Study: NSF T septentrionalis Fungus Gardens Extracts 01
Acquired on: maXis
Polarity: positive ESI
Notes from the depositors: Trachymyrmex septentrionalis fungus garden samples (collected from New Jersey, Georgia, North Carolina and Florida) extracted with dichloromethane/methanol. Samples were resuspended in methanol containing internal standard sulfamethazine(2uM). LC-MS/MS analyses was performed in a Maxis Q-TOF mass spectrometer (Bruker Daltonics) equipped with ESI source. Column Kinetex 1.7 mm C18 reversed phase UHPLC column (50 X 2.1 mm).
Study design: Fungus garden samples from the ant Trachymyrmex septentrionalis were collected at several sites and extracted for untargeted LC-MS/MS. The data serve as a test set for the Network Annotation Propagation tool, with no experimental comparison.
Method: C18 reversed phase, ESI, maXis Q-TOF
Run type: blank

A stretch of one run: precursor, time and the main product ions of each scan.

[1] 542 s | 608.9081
[
(240.097,84),
(251.150,175),
(285.186,205),
(298.267,137),
(300.293,100),
(309.139,113),
(337.122,168),
(356.155,104),
(359.026,131),
(359.198,77),
(412.717,64),
(417.234,57),
(418.231,155),
(467.373,115),
(467.410,80),
(473.763,47),
(482.818,62),
(489.905,99),
(499.324,130),
(509.455,153),
(512.378,90),
(523.928,146),
(568.358,163),
(607.284,999),
(607.400,298)
]

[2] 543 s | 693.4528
[
(207.046,146),
(264.264,195),
(277.119,117),
(293.216,121),
(299.125,110),
(344.022,179),
(389.244,119),
(394.023,133),
(403.968,84),
(407.347,68),
(411.155,172),
(412.083,77),
(420.987,130),
(435.341,157),
(447.347,77),
(449.288,188),
(452.207,84),
(454.677,159),
(461.954,91),
(464.245,130),
(469.316,110),
(495.422,122),
(505.350,533),
(506.363,119),
(508.968,130),
(545.350,88),
(553.354,95),
(554.468,152),
(563.321,131),
(604.482,159),
(621.419,77),
(677.454,122),
(677.664,124),
(691.463,195),
(691.496,163),
(693.453,999)
]

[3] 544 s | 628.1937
[
(223.064,325),
(224.062,67),
(225.043,437),
(226.046,59),
(227.023,51),
(267.000,132),
(268.001,75),
(268.976,99),
(281.049,139),
(282.044,36),
(283.043,96),
(285.009,490),
(286.010,95),
(287.003,73),
(299.059,406),
(300.063,223),
(301.063,57),
(303.019,61),
(304.021,55),
(306.019,30),
(339.052,28),
(341.016,165),
(342.024,37),
(343.009,37),
(355.068,999),
(355.112,35),
(356.069,327),
(357.066,183),
(359.026,267),
(360.025,67),
(361.028,64),
(371.104,36),
(373.078,118),
(376.075,29),
(429.085,93),
(431.096,31)
]

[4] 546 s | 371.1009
[
(176.114,64),
(225.040,79),
(230.979,48),
(235.091,48),
(238.966,51),
(248.991,98),
(250.965,64),
(251.912,35),
(265.017,92),
(267.001,659),
(268.007,114),
(268.978,758),
(269.984,222),
(270.953,60),
(278.966,72),
(281.055,348),
(282.050,73),
(282.950,35),
(283.029,250),
(283.206,47),
(283.282,54),
(285.010,999),
(286.013,165),
(287.007,244),
(287.988,86),
(288.054,48),
(289.013,82),
(299.061,796),
(300.064,155),
(301.067,72),
(303.020,505),
(304.017,135),
(305.025,56),
(307.730,41),
(323.008,63),
(357.047,41)
]

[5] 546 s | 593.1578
[
(221.082,57),
(226.038,68),
(228.029,61),
(239.095,310),
(239.174,77),
(240.088,62),
(241.095,85),
(266.999,512),
(268.977,210),
(269.984,57),
(281.050,132),
(283.024,51),
(285.005,999),
(286.009,360),
(286.042,58),
(287.011,218),
(299.064,442),
(300.062,164),
(301.063,124),
(303.021,346),
(305.029,83),
(326.965,65),
(327.971,55),
(344.981,209),
(345.278,56),
(353.160,62),
(355.068,492),
(356.066,263),
(356.100,55),
(357.062,267),
(358.056,57),
(400.009,51),
(400.984,248),
(418.995,222),
(506.262,60),
(589.336,51)
]

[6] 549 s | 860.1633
[
(223.064,91),
(223.095,63),
(225.045,71),
(235.202,106),
(285.003,87),
(289.100,74),
(299.068,99),
(301.048,84),
(323.076,73),
(327.182,78),
(328.962,79),
(343.024,97),
(343.192,68),
(346.977,190),
(357.061,65),
(359.029,167),
(361.030,82),
(403.977,62),
(415.038,78),
(418.032,169),
(419.000,106),
(435.034,76),
(467.389,61),
(491.447,81),
(497.010,64),
(527.487,113),
(563.079,62),
(572.201,63),
(597.951,79),
(601.522,190),
(634.158,94),
(675.126,104),
(679.399,63),
(689.448,83),
(733.457,64),
(860.163,999)
]

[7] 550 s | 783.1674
[
(184.083,233),
(224.064,137),
(233.898,61),
(254.039,80),
(256.819,54),
(266.994,44),
(285.004,74),
(286.182,54),
(287.005,175),
(288.152,80),
(299.060,74),
(299.091,124),
(301.057,114),
(310.992,117),
(338.080,63),
(356.067,169),
(357.068,70),
(358.060,59),
(359.069,54),
(360.031,46),
(373.102,60),
(375.094,96),
(390.241,65),
(429.236,72),
(431.092,116),
(453.294,65),
(472.992,54),
(474.376,47),
(583.402,45),
(587.396,45),
(605.549,62),
(722.676,60),
(723.494,47),
(780.624,54),
(780.740,57),
(783.170,999)
]

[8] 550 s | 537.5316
[
(182.894,114),
(184.882,78),
(197.998,119),
(235.031,72),
(256.263,110),
(268.002,74),
(270.809,72),
(281.286,80),
(282.278,999),
(283.285,429),
(284.288,73),
(288.965,54),
(300.327,80),
(307.101,88),
(311.308,81),
(318.022,121),
(337.147,60),
(339.353,76),
(349.276,88),
(405.171,79),
(461.245,64),
(477.418,80),
(478.498,387),
(479.491,72),
(488.473,64),
(489.391,47),
(505.098,98),
(534.376,86),
(535.326,40),
(535.389,49)
]

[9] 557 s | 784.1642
[
(184.072,580),
(192.002,124),
(224.060,149),
(225.061,120),
(241.135,151),
(242.282,114),
(268.809,165),
(281.045,107),
(289.921,139),
(300.069,137),
(301.046,124),
(318.132,161),
(341.015,105),
(342.011,210),
(349.241,102),
(355.069,411),
(357.077,232),
(358.075,187),
(359.036,92),
(427.291,98),
(429.079,100),
(514.180,120),
(519.221,98),
(543.420,92),
(558.297,109),
(559.100,93),
(585.265,120),
(617.128,110),
(655.570,95),
(668.643,122),
(723.478,98),
(747.439,119),
(781.168,114),
(781.655,214),
(782.650,93),
(784.167,999)
]

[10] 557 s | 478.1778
[
(172.016,51),
(184.893,55),
(199.973,51),
(201.124,48),
(209.013,35),
(210.009,40),
(217.037,69),
(221.085,199),
(222.078,40),
(223.070,201),
(225.044,544),
(226.045,147),
(227.035,73),
(228.022,67),
(239.098,105),
(240.089,104),
(248.011,88),
(254.024,51),
(266.995,223),
(267.986,65),
(268.978,73),
(281.055,183),
(282.068,71),
(283.049,125),
(285.007,437),
(286.005,47),
(286.998,42),
(297.085,32),
(299.064,999),
(300.063,223),
(301.059,57),
(303.026,135),
(355.068,215),
(373.087,56),
(434.466,46),
(475.304,47)
]

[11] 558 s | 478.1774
[
(207.033,154),
(209.012,91),
(221.082,65),
(223.066,377),
(225.044,429),
(226.038,199),
(227.025,137),
(228.045,82),
(229.027,107),
(237.185,113),
(239.099,216),
(240.093,178),
(266.997,146),
(268.976,232),
(269.000,132),
(269.833,132),
(281.054,429),
(282.049,127),
(285.010,825),
(286.014,191),
(297.096,137),
(299.062,999),
(300.061,204),
(301.065,193),
(303.017,128),
(342.037,97),
(346.795,77),
(355.072,195),
(356.059,71),
(357.080,64),
(386.346,87),
(402.023,65),
(426.135,113),
(433.348,87),
(438.073,83),
(475.265,71)
]

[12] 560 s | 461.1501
[
(250.969,66),
(255.120,125),
(267.000,581),
(267.998,48),
(268.994,136),
(269.971,258),
(281.047,66),
(285.010,999),
(285.075,93),
(286.007,231),
(287.009,436),
(287.118,69),
(288.004,62),
(294.040,36),
(297.824,47),
(299.062,83),
(303.024,312),
(304.022,93),
(355.058,102),
(356.080,136),
(443.340,69)
]

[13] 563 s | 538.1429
[
(184.894,107),
(202.250,133),
(219.164,103),
(221.080,69),
(223.063,414),
(224.069,99),
(225.051,241),
(226.044,76),
(227.022,172),
(227.050,115),
(231.175,93),
(239.103,73),
(246.037,75),
(267.010,108),
(271.303,117),
(281.054,173),
(281.298,89),
(282.049,69),
(282.281,953),
(283.281,395),
(284.284,69),
(299.061,999),
(299.308,93),
(300.061,178),
(301.060,179),
(327.956,83),
(355.216,84),
(359.042,87),
(361.947,73),
(369.162,104),
(378.734,91),
(401.978,83),
(443.192,92),
(460.487,112),
(518.343,71),
(535.333,92)
]

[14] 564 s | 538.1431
[
(209.204,71),
(223.071,99),
(224.058,35),
(225.041,269),
(227.019,76),
(229.109,93),
(239.095,70),
(255.205,71),
(281.300,158),
(282.055,92),
(282.281,999),
(283.286,82),
(299.057,249),
(299.305,217),
(300.063,58),
(303.138,49),
(310.305,84),
(313.204,47),
(345.974,81),
(346.788,44),
(346.964,84),
(384.287,85),
(419.243,78),
(473.264,65),
(473.833,35),
(478.486,77),
(479.492,75),
(520.543,60)
]

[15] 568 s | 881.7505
[
(184.071,134),
(241.272,149),
(247.066,130),
(261.184,174),
(268.815,163),
(289.279,153),
(294.254,170),
(349.206,116),
(416.194,143),
(431.388,118),
(444.710,165),
(475.335,132),
(541.260,132),
(543.259,178),
(550.171,130),
(550.254,134),
(589.513,116),
(603.538,199),
(608.895,196),
(621.771,163),
(641.557,159),
(652.975,122),
(656.927,118),
(701.725,114),
(703.283,250),
(711.620,143),
(717.770,141),
(739.518,112),
(752.445,114),
(766.646,120),
(790.556,205),
(823.599,205),
(878.412,112),
(879.733,151),
(879.973,114),
(881.753,999)
]

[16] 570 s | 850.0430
[
(223.051,127),
(235.136,153),
(254.819,183),
(288.991,145),
(299.062,522),
(322.821,150),
(331.263,155),
(342.016,93),
(355.080,289),
(356.070,297),
(356.347,122),
(359.035,185),
(371.091,132),
(373.089,107),
(412.397,115),
(431.097,200),
(432.076,102),
(460.830,162),
(464.406,97),
(469.253,182),
(483.350,120),
(488.422,125),
(489.918,108),
(490.061,163),
(523.381,93),
(570.273,112),
(594.638,123),
(675.535,110),
(790.583,108),
(793.654,168),
(795.658,118),
(808.004,999),
(808.990,219),
(809.037,127),
(847.407,137),
(847.643,222)
]

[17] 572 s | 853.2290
[
(221.111,186),
(224.064,186),
(239.186,210),
(246.909,131),
(264.246,154),
(268.268,154),
(285.004,233),
(287.011,164),
(299.066,740),
(300.055,267),
(305.011,140),
(339.188,140),
(355.071,999),
(356.067,374),
(358.055,182),
(359.029,461),
(370.247,206),
(371.101,237),
(373.083,259),
(375.069,150),
(380.191,133),
(401.041,152),
(440.239,156),
(470.726,144),
(524.267,146),
(527.478,160),
(533.378,158),
(554.565,176),
(586.517,166),
(625.047,135),
(641.409,148),
(737.375,131),
(808.004,588),
(809.023,148),
(809.996,220),
(851.561,131)
]

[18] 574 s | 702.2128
[
(207.031,36),
(223.063,239),
(224.065,42),
(225.042,198),
(226.043,60),
(227.022,46),
(266.998,85),
(268.980,40),
(281.051,134),
(282.050,26),
(285.008,263),
(286.007,62),
(287.009,40),
(297.080,67),
(299.061,424),
(300.061,106),
(301.059,37),
(303.022,58),
(341.018,208),
(342.017,62),
(343.002,27),
(355.069,999),
(356.070,272),
(357.066,161),
(358.070,41),
(359.027,432),
(360.028,137),
(361.028,96),
(371.100,93),
(372.104,28),
(373.081,90),
(374.079,28),
(415.034,35),
(429.088,167),
(430.090,60),
(431.088,60)
]

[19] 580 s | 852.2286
[
(184.888,72),
(207.032,116),
(223.063,849),
(225.046,222),
(229.020,87),
(248.065,71),
(266.996,110),
(268.975,91),
(281.049,236),
(283.043,72),
(285.810,73),
(291.160,71),
(297.083,172),
(299.063,572),
(300.063,159),
(301.058,157),
(313.278,75),
(349.130,76),
(353.017,75),
(355.070,999),
(356.071,541),
(357.069,376),
(359.027,390),
(360.032,251),
(361.029,116),
(371.102,306),
(373.079,210),
(376.087,73),
(429.086,752),
(430.089,274),
(475.014,85),
(577.539,79),
(752.642,71),
(807.999,345),
(808.998,236),
(848.584,79)
]

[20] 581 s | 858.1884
[
(223.062,83),
(224.065,111),
(225.044,99),
(226.039,65),
(226.062,36),
(283.061,40),
(286.994,32),
(288.984,36),
(299.057,83),
(300.062,122),
(301.061,59),
(302.061,69),
(303.065,56),
(311.251,35),
(355.066,204),
(356.073,113),
(357.069,150),
(358.067,103),
(359.035,48),
(359.065,80),
(360.034,43),
(361.021,34),
(371.096,33),
(373.096,48),
(388.992,35),
(431.084,65),
(432.083,66),
(469.359,33),
(471.237,40),
(489.120,34),
(538.645,36),
(588.512,41),
(662.460,41),
(783.331,36),
(855.728,48),
(858.184,999)
]

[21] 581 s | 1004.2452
[
(223.066,348),
(239.104,330),
(285.001,275),
(286.017,210),
(299.064,410),
(301.063,194),
(341.024,194),
(355.070,999),
(356.078,299),
(357.073,249),
(359.031,336),
(372.091,178),
(372.137,178),
(373.092,368),
(415.048,412),
(416.032,239),
(417.032,182),
(418.032,220),
(418.990,441),
(429.094,340),
(430.082,180),
(431.092,186),
(460.978,200),
(475.003,265),
(476.004,253),
(477.002,299),
(489.051,554),
(490.048,311),
(491.051,396),
(549.020,172),
(550.013,180),
(563.073,514),
(568.070,170),
(613.927,170),
(639.099,216),
(727.145,172)
]

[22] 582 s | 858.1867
[
(223.065,124),
(224.063,113),
(225.039,188),
(225.062,136),
(226.041,112),
(237.077,45),
(239.181,53),
(268.986,55),
(281.060,71),
(285.006,65),
(297.078,67),
(299.061,177),
(300.059,70),
(301.059,187),
(302.054,89),
(355.070,258),
(356.065,191),
(357.060,282),
(359.029,156),
(360.031,151),
(360.854,42),
(363.016,40),
(372.098,54),
(373.103,56),
(429.083,75),
(430.094,133),
(431.085,176),
(432.088,108),
(434.094,46),
(469.289,44),
(515.672,60),
(541.222,40),
(613.505,60),
(668.459,58),
(688.499,54),
(858.187,999)
]

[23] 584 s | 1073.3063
[
(227.022,58),
(266.996,72),
(281.046,82),
(281.098,55),
(282.053,116),
(285.006,101),
(297.081,82),
(299.062,157),
(300.024,56),
(343.009,65),
(355.070,999),
(356.066,267),
(357.070,183),
(358.059,48),
(359.025,273),
(360.023,84),
(371.100,450),
(372.101,58),
(373.097,123),
(374.083,109),
(415.034,108),
(417.036,72),
(418.040,73),
(429.088,294),
(430.094,85),
(431.081,113),
(445.120,183),
(446.111,51),
(503.105,118),
(505.107,86),
(594.333,78),
(629.410,58),
(674.849,58),
(748.651,56),
(819.050,53),
(819.858,85)
]

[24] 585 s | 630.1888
[
(221.086,161),
(223.060,605),
(225.043,368),
(227.029,171),
(229.017,161),
(246.029,235),
(247.097,169),
(281.073,154),
(285.009,661),
(299.060,336),
(300.065,442),
(301.069,127),
(303.023,440),
(305.015,144),
(311.147,186),
(311.255,176),
(312.163,121),
(319.110,142),
(341.015,233),
(355.070,999),
(355.126,140),
(356.066,390),
(357.057,336),
(358.076,157),
(359.024,229),
(362.022,154),
(376.077,118),
(396.304,159),
(397.342,157),
(415.043,136),
(416.914,195),
(421.502,123),
(426.152,178),
(443.360,116),
(592.437,207),
(627.638,152)
]

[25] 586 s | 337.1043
[
(170.103,108),
(205.056,183),
(208.075,128),
(235.112,179),
(254.283,229),
(256.262,999),
(259.029,183),
(261.005,154),
(273.142,146),
(319.156,179),
(337.104,93)
]

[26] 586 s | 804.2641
[
(184.071,151),
(223.064,118),
(237.078,999),
(238.083,89),
(239.074,239),
(249.162,104),
(301.053,86),
(311.091,71),
(314.096,74),
(316.145,70),
(373.077,84),
(387.186,70),
(393.160,114),
(406.256,92),
(418.280,73),
(424.309,77),
(429.089,71),
(431.101,114),
(514.114,74),
(516.367,108),
(526.197,77),
(560.455,86),
(613.455,85),
(655.492,135),
(674.402,104),
(692.853,82),
(739.292,70),
(741.500,104),
(747.482,66),
(747.724,144),
(760.647,63),
(765.439,63),
(775.605,73),
(801.568,71),
(802.174,66),
(802.649,65)
]

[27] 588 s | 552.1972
[
(207.036,62),
(209.007,87),
(223.064,384),
(224.064,203),
(225.044,481),
(226.055,132),
(227.021,212),
(228.020,61),
(230.018,61),
(239.094,236),
(240.097,72),
(266.025,86),
(267.001,73),
(267.996,113),
(268.975,286),
(281.051,220),
(282.052,74),
(282.281,138),
(283.040,63),
(285.010,616),
(286.009,251),
(299.063,999),
(300.063,390),
(301.055,191),
(303.016,199),
(341.025,93),
(343.007,107),
(355.069,843),
(357.066,231),
(359.026,500),
(360.033,92),
(363.357,66),
(371.102,60),
(373.089,150),
(429.958,79),
(550.626,362)
]

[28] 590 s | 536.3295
[
(193.108,92),
(208.152,67),
(211.059,91),
(223.067,118),
(239.088,83),
(240.964,99),
(244.877,63),
(253.044,486),
(254.042,130),
(268.130,63),
(271.053,132),
(281.294,291),
(282.282,595),
(283.284,216),
(285.010,155),
(299.053,66),
(299.305,86),
(300.055,188),
(309.103,983),
(310.110,322),
(316.028,122),
(327.117,99),
(328.118,236),
(360.031,88),
(363.169,182),
(365.166,999),
(366.176,477),
(383.171,61),
(397.025,108),
(415.034,80),
(430.043,129),
(441.216,115),
(478.489,250),
(497.295,91),
(499.448,65),
(534.425,61)
]

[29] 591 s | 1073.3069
[
(223.061,72),
(224.069,73),
(225.042,109),
(227.026,63),
(268.980,80),
(281.051,174),
(285.017,84),
(286.015,62),
(287.008,66),
(297.085,129),
(299.064,325),
(300.065,173),
(303.017,68),
(341.019,138),
(355.070,999),
(356.071,714),
(357.065,417),
(358.067,79),
(359.029,255),
(360.031,124),
(361.034,228),
(362.024,70),
(371.101,817),
(372.098,204),
(373.092,213),
(374.081,75),
(375.086,65),
(415.036,94),
(429.086,498),
(430.087,249),
(431.081,140),
(432.085,67),
(445.119,184),
(447.113,150),
(503.108,78),
(505.109,81)
]

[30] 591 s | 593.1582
[
(187.107,86),
(215.177,90),
(221.085,296),
(225.040,373),
(239.093,611),
(246.084,115),
(253.946,114),
(264.101,96),
(266.999,164),
(268.982,117),
(269.970,73),
(281.052,350),
(282.054,95),
(285.008,703),
(286.010,270),
(287.008,142),
(289.026,70),
(299.059,999),
(300.061,249),
(301.062,120),
(302.049,72),
(303.021,139),
(304.045,79),
(309.329,94),
(310.312,137),
(344.971,85),
(345.971,134),
(353.190,91),
(355.071,833),
(356.078,299),
(357.061,101),
(373.082,106),
(374.084,81),
(400.009,72),
(418.995,102),
(420.990,140)
]

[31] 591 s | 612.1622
[
(201.186,34),
(207.035,60),
(209.013,33),
(221.076,54),
(223.063,289),
(224.064,80),
(225.042,309),
(226.045,160),
(227.023,126),
(239.097,64),
(266.998,128),
(269.978,33),
(281.052,161),
(282.055,95),
(283.052,78),
(284.035,47),
(285.010,212),
(286.013,55),
(299.062,999),
(299.134,35),
(300.065,297),
(301.060,125),
(303.017,69),
(341.026,33),
(355.070,750),
(356.071,316),
(357.074,154),
(359.037,37),
(371.101,31),
(373.080,61),
(400.988,43),
(415.036,33),
(418.995,63),
(419.994,41),
(422.995,34),
(609.349,32)
]

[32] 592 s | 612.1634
[
(207.036,54),
(223.063,379),
(224.063,73),
(225.044,561),
(226.043,102),
(227.020,153),
(228.025,35),
(229.006,36),
(229.024,48),
(230.005,35),
(239.094,93),
(246.034,29),
(265.020,28),
(266.997,139),
(268.973,63),
(281.052,202),
(282.051,32),
(283.030,37),
(285.010,217),
(286.019,32),
(287.017,67),
(299.064,999),
(300.062,128),
(301.059,82),
(303.019,55),
(344.991,28),
(355.070,627),
(356.069,287),
(357.067,100),
(358.075,56),
(359.027,37),
(359.043,39),
(373.086,40),
(402.978,70),
(429.099,27),
(609.390,39)
]

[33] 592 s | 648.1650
[
(193.157,171),
(223.089,183),
(224.061,289),
(237.078,325),
(239.074,587),
(241.068,175),
(281.052,235),
(285.004,281),
(285.038,177),
(286.035,219),
(287.006,331),
(299.066,296),
(301.063,335),
(302.067,316),
(314.089,196),
(339.192,140),
(341.032,171),
(342.024,158),
(355.069,150),
(356.066,273),
(357.074,633),
(358.068,264),
(359.073,269),
(360.037,187),
(361.019,321),
(361.282,177),
(379.179,150),
(391.216,212),
(403.334,160),
(403.991,212),
(430.098,175),
(432.072,156),
(449.353,152),
(491.289,140),
(644.488,167),
(648.162,999)
]

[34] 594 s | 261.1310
[
(184.097,46),
(210.890,136),
(216.114,168),
(234.095,78),
(236.070,91),
(246.901,46),
(261.130,999)
]

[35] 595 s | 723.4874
[
(212.169,42),
(225.062,49),
(287.144,48),
(337.104,42),
(400.168,53),
(405.239,61),
(415.038,44),
(423.197,44),
(439.200,52),
(441.025,56),
(441.285,66),
(457.221,63),
(495.264,636),
(496.265,255),
(511.403,39),
(532.408,48),
(534.959,46),
(549.467,49),
(551.325,999),
(552.328,409),
(583.460,72),
(599.494,44),
(606.563,68),
(607.391,621),
(608.391,324),
(608.611,40),
(609.396,48),
(613.929,49),
(661.448,43),
(663.455,198),
(664.454,73),
(665.453,40),
(666.467,87),
(683.429,75),
(685.443,185),
(686.430,60)
]

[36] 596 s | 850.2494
[
(180.869,69),
(222.087,70),
(223.063,277),
(225.047,150),
(281.050,121),
(284.180,63),
(285.011,67),
(297.081,115),
(299.059,480),
(300.061,203),
(337.030,67),
(341.017,179),
(342.019,87),
(355.068,999),
(356.069,353),
(357.066,175),
(359.029,339),
(371.104,276),
(372.109,69),
(373.082,319),
(374.077,63),
(374.125,65),
(375.088,93),
(400.984,69),
(415.039,195),
(416.029,69),
(429.087,231),
(430.089,134),
(431.104,66),
(493.037,71),
(727.960,66),
(807.995,408),
(808.119,64),
(846.581,73),
(847.583,67),
(848.672,64)
]

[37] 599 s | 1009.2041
[
(223.067,122),
(227.061,142),
(285.010,303),
(288.020,149),
(300.062,172),
(341.012,218),
(357.042,133),
(358.045,101),
(359.025,370),
(360.042,106),
(360.064,136),
(371.113,120),
(373.073,131),
(413.009,174),
(415.032,184),
(417.040,129),
(418.035,379),
(431.077,106),
(432.076,204),
(477.015,117),
(490.055,200),
(492.050,96),
(505.095,113),
(507.073,204),
(536.002,142),
(565.074,175),
(654.451,163),
(705.444,117),
(742.983,145),
(782.181,253),
(782.241,129),
(806.010,105),
(848.346,101),
(1007.213,953),
(1007.564,126),
(1009.199,999)
]

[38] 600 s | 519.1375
[
(169.982,41),
(194.996,33),
(207.034,74),
(221.085,62),
(223.085,53),
(225.048,83),
(226.057,83),
(227.017,57),
(228.048,41),
(239.094,92),
(240.096,80),
(265.004,40),
(266.028,68),
(269.997,43),
(281.050,298),
(282.051,58),
(283.027,132),
(289.072,34),
(298.926,51),
(299.059,999),
(300.068,111),
(301.055,132),
(317.083,74),
(326.971,180),
(327.049,50),
(327.968,124),
(341.009,38),
(343.215,39),
(344.974,213),
(345.176,33),
(345.986,101),
(359.032,140),
(362.989,37),
(399.021,35),
(415.007,57),
(516.508,37)
]

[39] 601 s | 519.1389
[
(195.120,34),
(209.029,24),
(221.096,36),
(222.087,50),
(225.042,188),
(228.997,44),
(251.003,32),
(265.030,30),
(267.009,27),
(270.863,25),
(281.051,234),
(282.050,52),
(283.034,60),
(284.047,25),
(285.031,57),
(286.018,30),
(299.063,999),
(300.061,215),
(301.056,180),
(304.314,37),
(317.063,29),
(324.988,29),
(326.969,144),
(327.962,40),
(342.013,37),
(344.974,202),
(345.974,52),
(346.964,78),
(359.030,196),
(360.026,105),
(371.245,30),
(415.030,60),
(465.355,34),
(516.516,91),
(517.367,26),
(517.502,52)
]

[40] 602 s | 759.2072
[
(184.070,69),
(221.086,116),
(223.065,174),
(225.044,477),
(227.027,66),
(239.094,202),
(281.054,315),
(283.048,167),
(285.011,173),
(286.015,54),
(299.061,999),
(300.060,275),
(301.062,90),
(303.021,123),
(341.015,418),
(342.018,65),
(343.005,118),
(344.971,111),
(355.068,774),
(356.069,232),
(357.076,201),
(359.028,854),
(360.033,263),
(361.026,231),
(362.033,105),
(371.102,167),
(372.094,57),
(373.080,117),
(377.037,57),
(415.037,314),
(416.038,118),
(417.040,105),
(429.089,316),
(430.086,104),
(431.088,121),
(756.975,62)
]
